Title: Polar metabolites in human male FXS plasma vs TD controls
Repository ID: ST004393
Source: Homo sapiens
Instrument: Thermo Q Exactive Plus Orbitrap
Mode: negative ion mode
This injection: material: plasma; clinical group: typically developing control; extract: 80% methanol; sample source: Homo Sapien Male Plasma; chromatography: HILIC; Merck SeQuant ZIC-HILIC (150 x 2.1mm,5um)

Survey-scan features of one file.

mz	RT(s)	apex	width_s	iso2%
204.064	290	8.0e4	20	-
187.098	290	7.5e4	19	-
408.142	290	5.5e5	11	2
170.091	291	6.4e5	14	-
147.044	291	5.0e5	16	-
351.133	291	2.5e5	13	-
629.156	291	1.6e5	17	-
326.125	291	1.3e5	17	-
94.976	291	1.1e5	17	-
180.066	291	9.2e4	11	-
119.043	291	9.0e4	9	-
197.083	291	8.9e4	17	-
280.043	291	6.4e4	14	-
314.074	292	2.3e5	19	-
169.051	292	1.7e5	17	-
299.069	292	1.4e5	16	-
185.046	292	1.3e5	17	-
339.038	292	1.2e5	15	-
144.019	292	1.0e5	16	-
152.034	292	9.9e4	57	-
192.066	292	9.0e4	19	-
226.084	292	6.8e4	10	-
160.070	292	6.8e4	10	-
416.015	293	8.3e4	16	-
410.158	293	7.7e4	13	-
245.078	294	3.2e5	14	-
263.023	294	2.5e5	12	-
136.014	294	9.3e4	20	-
174.041	294	9.1e4	31	-
123.030	294	7.6e4	9	-
105.018	294	6.7e4	13	-
149.071	294	6.5e4	17	-
76.003	295	3.0e5	7	-
115.014	295	1.5e5	10	-
97.003	295	1.2e5	16	-
100.998	295	1.1e5	6	-
104.024	295	1.1e5	31	-
190.061	295	9.7e4	14	-
94.040	295	9.6e4	11	-
149.054	295	9.4e4	11	-
